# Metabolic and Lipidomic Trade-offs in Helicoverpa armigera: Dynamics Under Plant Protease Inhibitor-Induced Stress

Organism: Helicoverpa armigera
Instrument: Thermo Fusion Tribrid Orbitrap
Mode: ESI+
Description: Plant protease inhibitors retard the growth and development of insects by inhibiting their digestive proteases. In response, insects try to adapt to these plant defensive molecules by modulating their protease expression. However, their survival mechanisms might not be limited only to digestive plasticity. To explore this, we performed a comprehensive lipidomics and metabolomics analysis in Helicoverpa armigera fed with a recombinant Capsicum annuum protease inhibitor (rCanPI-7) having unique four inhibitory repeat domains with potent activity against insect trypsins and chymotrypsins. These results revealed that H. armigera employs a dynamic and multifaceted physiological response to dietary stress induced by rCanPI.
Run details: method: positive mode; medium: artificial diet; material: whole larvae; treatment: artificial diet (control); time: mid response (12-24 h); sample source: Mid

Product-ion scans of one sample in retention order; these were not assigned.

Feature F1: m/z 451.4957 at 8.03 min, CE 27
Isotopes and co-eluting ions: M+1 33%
strong (>30%): 451.4955
weak (<5%): 173.4983

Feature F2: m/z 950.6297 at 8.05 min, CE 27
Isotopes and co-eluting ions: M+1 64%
strong (>30%): 259.1673
weak (<5%): 203.1053

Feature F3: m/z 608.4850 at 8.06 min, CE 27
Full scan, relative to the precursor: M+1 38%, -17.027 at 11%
strong (>30%): 164.9194
medium (5-30%): 293.2090 142.9376 275.1990 277.2147 95.0850 81.0693 309.2774 189.1107 279.2306

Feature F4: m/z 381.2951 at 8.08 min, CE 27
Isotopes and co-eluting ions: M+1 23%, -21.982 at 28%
strong (>30%): 381.2945
medium (5-30%): 173.5043 173.4950 125.0953 87.5299 119.2545

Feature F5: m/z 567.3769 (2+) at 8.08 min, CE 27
strong (>30%): 567.3763
medium (5-30%): 226.9501 173.5016
weak (<5%): 158.9626 411.8810 90.9759 116.2649 406.1536 1099.7671 362.9230

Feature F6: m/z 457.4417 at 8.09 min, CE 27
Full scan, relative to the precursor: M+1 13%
strong (>30%): 457.4413
medium (5-30%): 200.1995 284.2649 201.2032 283.2611
weak (<5%): 228.2301 256.2329 229.2340 256.2611 131.0403

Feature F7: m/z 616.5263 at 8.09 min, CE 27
strong (>30%): 616.5283 338.3395
medium (5-30%): 336.2208 335.2172 219.1736
weak (<5%): 89.0592 235.1296 338.3611 408.2086 408.1796

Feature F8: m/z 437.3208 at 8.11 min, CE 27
strong (>30%): 437.3205 377.3862 84.0803
weak (<5%): 406.4008 100.0750 336.3597 149.0226 408.4167 395.3970 232.9066

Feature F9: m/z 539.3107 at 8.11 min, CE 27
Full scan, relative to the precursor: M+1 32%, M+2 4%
strong (>30%): 142.9376

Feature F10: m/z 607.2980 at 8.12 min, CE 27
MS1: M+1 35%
strong (>30%): 164.9194
medium (5-30%): 142.9376

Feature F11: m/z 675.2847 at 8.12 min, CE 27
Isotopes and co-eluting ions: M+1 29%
strong (>30%): 164.9194 232.9061
medium (5-30%): 142.9375 184.0722
weak (<5%): 539.3138 407.4334 293.1376 104.9368 283.6978 103.8506

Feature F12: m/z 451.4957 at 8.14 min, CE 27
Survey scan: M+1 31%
strong (>30%): 451.4954
weak (<5%): 173.5019

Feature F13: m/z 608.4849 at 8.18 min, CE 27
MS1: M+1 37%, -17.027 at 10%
strong (>30%): 164.9194 293.2090 590.5466
medium (5-30%): 275.1984 277.2141 142.9374 283.2617 95.0848 334.3080 133.0851

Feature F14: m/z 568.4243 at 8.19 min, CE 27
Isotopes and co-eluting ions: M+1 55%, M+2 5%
strong (>30%): 476.3616 119.0846 159.1157 133.1002 145.1002 171.1157 209.1307 173.1312 187.1469 148.8440

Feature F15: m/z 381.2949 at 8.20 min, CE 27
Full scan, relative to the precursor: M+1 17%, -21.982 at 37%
strong (>30%): 381.2946
medium (5-30%): 340.3544 159.1163 103.9082

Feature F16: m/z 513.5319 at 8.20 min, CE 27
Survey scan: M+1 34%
strong (>30%): 284.2927 256.2617
medium (5-30%): 513.5320

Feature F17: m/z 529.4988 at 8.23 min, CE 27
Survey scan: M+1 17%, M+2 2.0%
strong (>30%): 529.4982
medium (5-30%): 301.2909 272.2563 273.2597 300.2874
weak (<5%): 255.2300 284.2643 283.2609 256.2334 467.4616

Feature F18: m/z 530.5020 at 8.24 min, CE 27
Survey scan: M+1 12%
strong (>30%): 530.5015
weak (<5%): 301.2910 273.2597 256.2334 133.1003 272.2563 302.2941 285.2671 284.2649 255.2306

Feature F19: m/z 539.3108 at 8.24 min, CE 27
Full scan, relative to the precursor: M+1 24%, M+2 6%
strong (>30%): 142.9377

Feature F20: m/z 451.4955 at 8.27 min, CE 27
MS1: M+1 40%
strong (>30%): 451.4955
weak (<5%): 173.4962 173.5048 81.7954 175.4682 180.7574 213.2672 160.7852

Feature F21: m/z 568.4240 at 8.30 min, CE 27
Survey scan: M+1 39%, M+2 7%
strong (>30%): 119.0850 338.2584 476.3618 173.1312 145.1002 133.1003 197.1311 171.1156 175.1467 157.1001

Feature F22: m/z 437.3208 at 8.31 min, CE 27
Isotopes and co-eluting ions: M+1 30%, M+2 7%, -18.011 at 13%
strong (>30%): 437.3207 377.3864
medium (5-30%): 84.0803
weak (<5%): 148.8430 100.0749 149.0219 406.4026 148.8329 336.3607 408.4183

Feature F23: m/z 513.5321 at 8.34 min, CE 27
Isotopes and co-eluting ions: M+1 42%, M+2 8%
strong (>30%): 284.2927 256.2617 513.5320
medium (5-30%): 312.3238 228.2306

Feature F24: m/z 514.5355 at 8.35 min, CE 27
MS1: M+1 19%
strong (>30%): 285.2962 256.2617 284.2928 257.2652 514.5355
medium (5-30%): 313.3269 228.2307 312.3239 229.2338
weak (<5%): 133.0852

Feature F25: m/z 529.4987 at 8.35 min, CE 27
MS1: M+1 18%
strong (>30%): 529.4984
medium (5-30%): 272.2564 273.2598 284.2644 283.2612
weak (<5%): 301.2910 255.2298 256.2335 300.2877 467.4625

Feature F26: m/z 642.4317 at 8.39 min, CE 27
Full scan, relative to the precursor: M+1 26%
strong (>30%): 119.0848
weak (<5%): 182.1351 439.4626 231.1119 305.2118 97.0661 589.4341

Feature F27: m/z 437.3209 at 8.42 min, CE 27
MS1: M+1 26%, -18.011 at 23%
strong (>30%): 437.3208
medium (5-30%): 377.3864 84.0804
weak (<5%): 100.0749 149.0223 232.9057 96.9213 269.2013 144.1230 152.8552

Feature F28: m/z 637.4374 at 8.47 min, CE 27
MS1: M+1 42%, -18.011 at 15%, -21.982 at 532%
strong (>30%): 357.1987 637.4372
medium (5-30%): 257.1106 325.2091 217.0797 339.1885 355.1836
weak (<5%): 335.2169 619.4259

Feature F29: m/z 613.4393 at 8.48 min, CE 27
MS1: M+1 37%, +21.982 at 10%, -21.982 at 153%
strong (>30%): 613.4388 357.1987
medium (5-30%): 333.2013 278.2177 277.2143 296.2281 339.1881 295.2247 279.2305 280.2336

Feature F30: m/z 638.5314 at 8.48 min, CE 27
strong (>30%): 358.2022 357.1988 217.0796
medium (5-30%): 325.2090 257.1102 326.2123 258.1139 295.2246 277.2141 218.0830

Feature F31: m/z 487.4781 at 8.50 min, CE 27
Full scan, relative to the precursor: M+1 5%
strong (>30%): 487.4786
medium (5-30%): 229.2341 285.2674 230.2373 257.2650 258.2683 257.2365 228.2306 286.2701
weak (<5%): 284.2645

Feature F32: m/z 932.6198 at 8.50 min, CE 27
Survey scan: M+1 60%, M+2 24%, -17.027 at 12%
strong (>30%): 259.1674
weak (<5%): 203.1053

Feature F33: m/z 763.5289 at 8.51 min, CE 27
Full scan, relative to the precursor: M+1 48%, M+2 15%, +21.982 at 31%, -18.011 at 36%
strong (>30%): 763.5281
weak (<5%): 337.2322 184.0721 639.4533

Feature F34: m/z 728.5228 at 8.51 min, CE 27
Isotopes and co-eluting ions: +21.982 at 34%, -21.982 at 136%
strong (>30%): 728.5217
weak (<5%): 445.2641 711.4926 80.9459 446.2670 581.4713 80.9482 407.7366 723.7684 700.9545

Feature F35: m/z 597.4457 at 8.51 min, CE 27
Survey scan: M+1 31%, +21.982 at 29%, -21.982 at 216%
strong (>30%): 597.4450 317.2062
medium (5-30%): 319.2220 164.9194 579.4333 301.2121
weak (<5%): 247.1290 130.0491 279.2299 129.0649

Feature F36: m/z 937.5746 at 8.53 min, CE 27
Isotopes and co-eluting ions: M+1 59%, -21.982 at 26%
strong (>30%): 937.5735
weak (<5%): 528.3004 416.1756 472.2383 529.3022 417.1806 637.4023 473.2398 305.8769 366.0169

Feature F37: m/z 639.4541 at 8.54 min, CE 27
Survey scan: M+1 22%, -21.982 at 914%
strong (>30%): 639.4519 357.1991
medium (5-30%): 339.1887 359.2141 405.9756 406.0067 115.0266 78.9392 133.0998 97.0552

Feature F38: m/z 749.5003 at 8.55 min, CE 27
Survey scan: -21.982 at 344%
strong (>30%): 749.4958 148.8486 148.8386 357.1986
medium (5-30%): 613.4367 184.0721 534.8093 148.8675 148.8282 440.8699

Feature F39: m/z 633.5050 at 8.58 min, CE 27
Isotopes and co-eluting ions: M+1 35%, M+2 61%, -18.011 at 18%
strong (>30%): 130.0490 147.0752 129.0649 337.2722 259.2041 279.2299 81.0694 95.0850 93.0696
medium (5-30%): 123.1160

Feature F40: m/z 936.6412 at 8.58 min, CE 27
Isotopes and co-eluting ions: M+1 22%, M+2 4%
strong (>30%): 416.1755 528.3002 472.2379 415.1722 529.3030 473.2406 471.2344 417.1783 564.2274 527.2969

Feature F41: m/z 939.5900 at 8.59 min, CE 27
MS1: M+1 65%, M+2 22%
strong (>30%): 939.5892
weak (<5%): 661.4040

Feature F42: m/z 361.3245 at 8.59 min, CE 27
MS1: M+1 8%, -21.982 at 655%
strong (>30%): 361.3245
weak (<5%): 126.0046 169.0836 83.9337 86.8761 112.9700

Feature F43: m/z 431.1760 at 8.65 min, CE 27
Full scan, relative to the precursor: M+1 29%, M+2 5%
strong (>30%): 431.1760
weak (<5%): 431.1061 431.2457

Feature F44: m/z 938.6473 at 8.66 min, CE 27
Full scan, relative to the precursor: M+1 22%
strong (>30%): 530.3069 417.1780 529.3044 416.1749 473.2401 418.1808 474.2439 472.2399 566.2325 528.3008

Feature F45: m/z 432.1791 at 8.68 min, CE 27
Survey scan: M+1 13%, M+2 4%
strong (>30%): 432.1792
weak (<5%): 432.1097 432.2487 432.1237 432.2348

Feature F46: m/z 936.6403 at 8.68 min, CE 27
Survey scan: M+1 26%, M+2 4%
strong (>30%): 416.1757 528.3004 472.2380 415.1724 529.3032 471.2347 417.1785 473.2409 564.2274 527.2969

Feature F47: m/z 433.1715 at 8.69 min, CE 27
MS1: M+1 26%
strong (>30%): 433.1763
weak (<5%): 433.1058

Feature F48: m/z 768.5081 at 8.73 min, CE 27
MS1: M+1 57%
strong (>30%): 431.1755

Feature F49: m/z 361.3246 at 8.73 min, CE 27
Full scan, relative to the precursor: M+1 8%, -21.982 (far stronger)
strong (>30%): 361.3253 173.4972
medium (5-30%): 173.5052 357.3340 237.6448 292.6411 190.4972 199.2186 122.5344 102.5339

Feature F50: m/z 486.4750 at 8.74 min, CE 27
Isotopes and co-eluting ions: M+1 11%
strong (>30%): 486.4758
medium (5-30%): 201.2030 200.1996 313.2989 312.2958
weak (<5%): 229.2342 284.2647 202.2063 228.2308 285.2677

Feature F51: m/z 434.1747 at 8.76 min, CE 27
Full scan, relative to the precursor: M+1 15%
strong (>30%): 434.1759
weak (<5%): 173.5047

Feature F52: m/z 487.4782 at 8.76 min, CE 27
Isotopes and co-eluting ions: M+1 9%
strong (>30%): 487.4785
medium (5-30%): 201.2031 313.2988 314.3015 200.1995 202.2063
weak (<5%): 312.2956 229.2343 285.2676 284.2649

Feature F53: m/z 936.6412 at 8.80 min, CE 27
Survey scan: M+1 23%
strong (>30%): 416.1755 528.3004 472.2381 415.1721 529.3035 471.2346 417.1783 527.2971 473.2405 565.2300

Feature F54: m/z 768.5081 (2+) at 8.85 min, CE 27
strong (>30%): 431.1757
weak (<5%): 173.4962 133.0848 173.5056

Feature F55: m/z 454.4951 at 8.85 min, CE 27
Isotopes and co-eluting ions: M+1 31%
strong (>30%): 454.4949
weak (<5%): 436.4489 184.1322 328.8311 133.0845

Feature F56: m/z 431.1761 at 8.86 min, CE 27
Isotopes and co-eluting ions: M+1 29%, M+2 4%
strong (>30%): 431.1762
weak (<5%): 431.2459 431.1067 431.1215

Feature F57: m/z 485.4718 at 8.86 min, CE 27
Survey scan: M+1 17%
strong (>30%): 485.4729
medium (5-30%): 200.1997 312.2958 201.2031 311.2925 228.2307 284.2647
weak (<5%): 229.2342 257.2653 256.2617

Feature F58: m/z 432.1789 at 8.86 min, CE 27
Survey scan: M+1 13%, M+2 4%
strong (>30%): 432.1790
weak (<5%): 432.2486 432.1095 432.1235

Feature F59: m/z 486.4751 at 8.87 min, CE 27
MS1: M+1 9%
strong (>30%): 486.4756
medium (5-30%): 201.2030 200.1995 312.2956 313.2986
weak (<5%): 229.2341 284.2645 257.2650 228.2306 285.2676

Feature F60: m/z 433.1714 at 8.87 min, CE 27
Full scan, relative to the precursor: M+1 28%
strong (>30%): 433.1765
weak (<5%): 167.0691

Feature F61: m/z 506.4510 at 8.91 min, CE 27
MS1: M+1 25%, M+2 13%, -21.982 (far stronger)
strong (>30%): 506.4510 200.1995
medium (5-30%): 228.2305 256.2615
weak (<5%): 148.8414 148.8514 148.8305 167.1449 148.8617 148.8083

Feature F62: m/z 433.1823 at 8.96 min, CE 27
strong (>30%): 433.1765
weak (<5%): 173.5015 167.0690

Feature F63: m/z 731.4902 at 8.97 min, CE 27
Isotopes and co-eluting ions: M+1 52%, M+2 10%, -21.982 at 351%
strong (>30%): 731.4885 451.2510
medium (5-30%): 184.0721
weak (<5%): 590.4863 714.4631 147.0753 129.0646 451.1969 173.0287 130.0488

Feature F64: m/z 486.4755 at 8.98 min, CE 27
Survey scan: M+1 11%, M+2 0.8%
strong (>30%): 486.4756
medium (5-30%): 200.1996 201.2031 229.2341 312.2957 313.2986 284.2646
weak (<5%): 228.2306 285.2678 257.2650

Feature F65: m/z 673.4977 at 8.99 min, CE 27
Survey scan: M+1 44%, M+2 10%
strong (>30%): 673.4969
medium (5-30%): 184.0721 337.2327
weak (<5%): 335.2173 393.2585 391.2434 337.2713 319.2228 228.2305 444.3802

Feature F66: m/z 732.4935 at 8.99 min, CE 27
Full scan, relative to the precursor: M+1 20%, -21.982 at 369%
strong (>30%): 732.4929
medium (5-30%): 452.2543 451.2513 184.0722 130.0487 129.0649
weak (<5%): 133.0847 591.4921 89.0590 147.0754

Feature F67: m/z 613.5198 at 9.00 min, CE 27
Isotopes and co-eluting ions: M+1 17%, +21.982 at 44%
strong (>30%): 195.1367 196.1401 278.2177 277.2142 149.1316
medium (5-30%): 213.1472 296.2278 295.2247 357.1988 159.1160

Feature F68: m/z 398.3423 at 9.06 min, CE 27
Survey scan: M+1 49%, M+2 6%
strong (>30%): 381.3700 398.3420
medium (5-30%): 382.3107 149.0222
weak (<5%): 95.0851 109.1003 81.0692 83.0850 97.1005

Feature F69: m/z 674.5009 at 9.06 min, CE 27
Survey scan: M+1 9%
strong (>30%): 674.4999 184.0721
medium (5-30%): 337.2319
weak (<5%): 185.0754 338.2349 405.7633 89.0590 336.2193 341.8536 335.2171

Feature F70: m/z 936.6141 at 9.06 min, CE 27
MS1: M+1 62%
strong (>30%): 179.1054 732.4934 263.1622 901.5783
medium (5-30%): 528.3000 415.1725 416.1753 472.2397 529.3034 789.4530

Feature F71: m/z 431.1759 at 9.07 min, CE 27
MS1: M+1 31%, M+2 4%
strong (>30%): 431.1758
weak (<5%): 158.9630 90.9762 226.9501

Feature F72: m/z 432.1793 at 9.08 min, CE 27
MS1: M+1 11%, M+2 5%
strong (>30%): 432.1788
weak (<5%): 432.2481 432.1099 432.2343

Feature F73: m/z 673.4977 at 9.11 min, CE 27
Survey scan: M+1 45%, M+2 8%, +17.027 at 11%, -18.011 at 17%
strong (>30%): 673.4965 184.0720
medium (5-30%): 337.2325 335.2168
weak (<5%): 391.2428 133.0850 89.0591 393.2582 86.0958 319.2216

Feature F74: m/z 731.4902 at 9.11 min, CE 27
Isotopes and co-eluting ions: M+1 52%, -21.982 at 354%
strong (>30%): 731.4885
medium (5-30%): 451.2513 184.0722
weak (<5%): 713.4730 172.8866

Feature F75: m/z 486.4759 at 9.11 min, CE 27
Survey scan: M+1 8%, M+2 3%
strong (>30%): 486.4756
medium (5-30%): 201.2030 229.2338 200.1996 284.2643 313.2986
weak (<5%): 312.2955 257.2648 285.2679 256.2336

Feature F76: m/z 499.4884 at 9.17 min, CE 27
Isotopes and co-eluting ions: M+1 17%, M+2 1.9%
strong (>30%): 499.4880
medium (5-30%): 257.2652 256.2617 242.2462 270.2491 243.2496 284.2644
weak (<5%): 269.2453 283.2615 298.2801

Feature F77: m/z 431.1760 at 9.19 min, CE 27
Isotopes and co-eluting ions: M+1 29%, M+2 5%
strong (>30%): 431.1757
weak (<5%): 158.9631 90.9762 226.9498

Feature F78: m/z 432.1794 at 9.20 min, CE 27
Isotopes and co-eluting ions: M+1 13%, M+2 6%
strong (>30%): 432.1788
weak (<5%): 89.0590 133.0846 158.9627 90.9760

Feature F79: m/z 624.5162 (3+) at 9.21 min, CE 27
strong (>30%): 195.1366 227.1625 309.2401 277.2142 295.2244
medium (5-30%): 177.1264 589.4829 213.1467 149.1313 226.9503

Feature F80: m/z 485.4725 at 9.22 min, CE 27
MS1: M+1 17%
strong (>30%): 485.4723
medium (5-30%): 200.1995 312.2957 201.2030 228.2306 284.2645 229.2341 257.2650 256.2616
weak (<5%): 311.2922

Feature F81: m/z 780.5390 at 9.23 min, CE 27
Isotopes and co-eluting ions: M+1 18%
strong (>30%): 184.0720
medium (5-30%): 185.0756 186.0764
weak (<5%): 86.0960 639.4915 124.9990

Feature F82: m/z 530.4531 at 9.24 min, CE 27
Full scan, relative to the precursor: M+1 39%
strong (>30%): 81.0694 133.1003 109.1004 341.3029 495.4023 466.5359 95.0850 151.9223 121.1001 149.1311

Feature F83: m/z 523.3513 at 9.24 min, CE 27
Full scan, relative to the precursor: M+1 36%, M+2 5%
strong (>30%): 394.1652 450.2282 184.0716 393.1623
medium (5-30%): 223.1678 523.3553 187.1471 205.1580 113.0958 163.1473

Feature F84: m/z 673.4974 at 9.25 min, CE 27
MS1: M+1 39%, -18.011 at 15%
strong (>30%): 673.4968 184.0721
medium (5-30%): 337.2328 335.2171
weak (<5%): 89.0592 119.0848 133.0852 391.2425 148.8484 393.2576

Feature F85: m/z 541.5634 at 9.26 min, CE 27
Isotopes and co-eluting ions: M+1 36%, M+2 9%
strong (>30%): 312.3237 284.2927 256.2616 541.5630

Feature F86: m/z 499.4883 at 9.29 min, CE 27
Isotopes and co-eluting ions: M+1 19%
strong (>30%): 499.4878
medium (5-30%): 214.2151 226.9498 158.9630 312.2953 242.2457
weak (<5%): 270.2490 284.2648 256.2618 257.2653

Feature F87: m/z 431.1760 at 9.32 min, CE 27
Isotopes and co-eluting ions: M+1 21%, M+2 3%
strong (>30%): 431.1757
medium (5-30%): 158.9630
weak (<5%): 90.9762 226.9499 167.0688

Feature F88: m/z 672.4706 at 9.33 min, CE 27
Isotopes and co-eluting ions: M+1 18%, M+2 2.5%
strong (>30%): 119.0848 120.0881
medium (5-30%): 121.0912 133.0851
weak (<5%): 89.0592 340.2897 129.0538 135.0795

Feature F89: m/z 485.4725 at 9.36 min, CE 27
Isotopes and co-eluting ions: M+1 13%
strong (>30%): 485.4726
medium (5-30%): 200.1996 228.2307 312.2959 229.2341 284.2646 201.2031 257.2653 133.1004
weak (<5%): 256.2615

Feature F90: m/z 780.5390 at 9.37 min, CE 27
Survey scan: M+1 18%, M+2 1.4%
strong (>30%): 184.0721
medium (5-30%): 185.0756 186.0764
weak (<5%): 86.0960 639.4930 124.9992

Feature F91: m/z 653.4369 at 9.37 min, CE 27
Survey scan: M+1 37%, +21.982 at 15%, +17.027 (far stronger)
strong (>30%): 119.0848
medium (5-30%): 339.2867
weak (<5%): 512.4406 279.2302 353.2658 164.0072 617.5109

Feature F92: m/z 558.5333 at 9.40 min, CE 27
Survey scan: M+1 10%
strong (>30%): 558.5326
medium (5-30%): 301.2910 284.2644 285.2678 302.2942 300.2876
weak (<5%): 283.2612 496.4966 329.3221 218.9180

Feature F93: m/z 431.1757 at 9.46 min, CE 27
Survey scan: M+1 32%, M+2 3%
strong (>30%): 431.1756
medium (5-30%): 158.9630 90.9761
weak (<5%): 226.9498 167.0690 271.2014

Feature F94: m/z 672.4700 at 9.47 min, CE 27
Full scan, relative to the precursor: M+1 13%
strong (>30%): 119.0848 120.0881
medium (5-30%): 133.0851 89.0592 340.2910 619.5177 121.0913 339.2867 177.1108
weak (<5%): 341.2930

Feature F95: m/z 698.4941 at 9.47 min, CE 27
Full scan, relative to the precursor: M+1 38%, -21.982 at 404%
strong (>30%): 119.0848
medium (5-30%): 557.4508 335.2561
weak (<5%): 129.0537 385.2932 282.2768 339.2883 121.1002 306.1231 91.0538

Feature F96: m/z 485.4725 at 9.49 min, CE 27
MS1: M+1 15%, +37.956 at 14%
strong (>30%): 485.4723
medium (5-30%): 200.1995 312.2957 133.1004 229.2339 201.2030 228.2305 284.2646
weak (<5%): 257.2653 283.2611

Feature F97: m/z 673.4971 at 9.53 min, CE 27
strong (>30%): 184.0721
medium (5-30%): 673.4969
weak (<5%): 86.0960

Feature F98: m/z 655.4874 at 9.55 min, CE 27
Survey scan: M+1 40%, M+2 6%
strong (>30%): 655.4854
medium (5-30%): 319.2231 375.2477
weak (<5%): 184.0718 301.2116 337.2707 119.0846 406.0734 318.2095 120.0878

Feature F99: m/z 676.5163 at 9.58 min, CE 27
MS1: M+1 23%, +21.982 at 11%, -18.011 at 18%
strong (>30%): 676.5159
medium (5-30%): 184.0722 338.2360 337.2326
weak (<5%): 185.0756 393.2572 186.0762 394.2620 613.4773 277.2144

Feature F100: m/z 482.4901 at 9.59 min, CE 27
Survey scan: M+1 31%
strong (>30%): 482.4901
medium (5-30%): 283.2611 226.2514
weak (<5%): 133.0852 254.2824 255.2298 89.0593 244.2618 283.1732 286.3086

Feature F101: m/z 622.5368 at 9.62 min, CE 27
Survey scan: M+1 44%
strong (>30%): 341.2040 279.2300 342.2082 337.2726 133.0853 121.1003 407.0079
medium (5-30%): 307.2246 481.4735 89.0591

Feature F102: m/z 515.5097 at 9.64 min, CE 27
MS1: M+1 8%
strong (>30%): 515.5098
medium (5-30%): 257.2651 285.2675 258.2683 284.2646 256.2617 286.2703
weak (<5%): 259.2711 283.2611 285.2935

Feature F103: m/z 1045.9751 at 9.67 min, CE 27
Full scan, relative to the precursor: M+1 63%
strong (>30%): 534.4819
medium (5-30%): 256.2616
weak (<5%): 173.4984

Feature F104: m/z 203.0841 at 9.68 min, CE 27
strong (>30%): 148.8400 148.8511 112.1114 148.8287 103.0980 148.8175 120.9601 127.9066

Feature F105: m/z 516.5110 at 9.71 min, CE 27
strong (>30%): 516.5127
medium (5-30%): 258.2683 257.2653 285.2675 286.2703 259.2714
weak (<5%): 284.2646 287.2732 256.2616 260.2735

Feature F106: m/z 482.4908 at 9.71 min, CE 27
strong (>30%): 482.4904
medium (5-30%): 226.2513 283.2611 89.0593 133.0852
weak (<5%): 311.2928 283.1733 177.1112 255.2302 254.2831

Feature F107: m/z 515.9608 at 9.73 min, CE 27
strong (>30%): 257.2651 258.2683 285.2676 284.2646 256.2617 286.2703 259.2712
medium (5-30%): 283.2611
weak (<5%): 276.2778 275.2752

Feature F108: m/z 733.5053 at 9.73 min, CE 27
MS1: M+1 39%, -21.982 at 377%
strong (>30%): 733.5050
medium (5-30%): 451.2513
weak (<5%): 184.0719 716.4771 130.0490 239.2909 129.0653 89.0592 216.0952 212.9823

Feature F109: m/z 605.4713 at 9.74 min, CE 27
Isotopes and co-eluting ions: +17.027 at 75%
strong (>30%): 605.4714 349.2324
medium (5-30%): 249.1442
weak (<5%): 137.0591 125.0956 379.3535 138.0620

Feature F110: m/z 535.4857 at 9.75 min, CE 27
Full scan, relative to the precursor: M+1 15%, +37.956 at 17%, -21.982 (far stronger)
strong (>30%): 535.4852 257.2650 256.2616
weak (<5%): 228.2306 229.2339 285.2967 284.2926

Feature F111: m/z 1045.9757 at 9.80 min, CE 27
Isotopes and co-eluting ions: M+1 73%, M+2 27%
strong (>30%): 534.4821
medium (5-30%): 256.2617 599.4598
weak (<5%): 782.4673 228.2306 534.4341

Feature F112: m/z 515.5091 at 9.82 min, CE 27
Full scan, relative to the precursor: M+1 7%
strong (>30%): 515.5098
medium (5-30%): 257.2651 258.2683 285.2676 284.2646
weak (<5%): 256.2618 286.2704 259.2714 229.2342 283.2611

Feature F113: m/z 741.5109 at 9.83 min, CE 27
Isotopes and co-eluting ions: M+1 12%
strong (>30%): 600.4934
medium (5-30%): 598.4872 184.0721 599.4904 81.0695
weak (<5%): 95.0850 121.1006 93.0692 122.1037 109.1006

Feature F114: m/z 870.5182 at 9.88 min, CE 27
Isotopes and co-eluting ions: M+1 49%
strong (>30%): 619.4655 743.4572 802.5305 146.9808
medium (5-30%): 597.4836 86.0960

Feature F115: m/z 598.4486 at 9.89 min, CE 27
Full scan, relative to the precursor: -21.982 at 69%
strong (>30%): 598.4480 317.2064 318.2097 285.2402
medium (5-30%): 353.2661 563.4615 95.0848 279.2292 261.2190
weak (<5%): 81.0693

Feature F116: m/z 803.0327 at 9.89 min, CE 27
strong (>30%): 619.4660 146.9809
medium (5-30%): 620.4692 743.4579 597.4843 86.0960 744.4615
weak (<5%): 184.0722 598.4877 463.2190

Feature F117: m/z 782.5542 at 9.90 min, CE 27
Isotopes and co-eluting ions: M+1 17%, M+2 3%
strong (>30%): 184.0721
medium (5-30%): 185.0755 186.0764
weak (<5%): 86.0960

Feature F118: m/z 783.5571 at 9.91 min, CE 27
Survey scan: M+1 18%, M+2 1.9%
strong (>30%): 184.0722 185.0756
medium (5-30%): 186.0764
weak (<5%): 86.0960 187.0798 124.9991
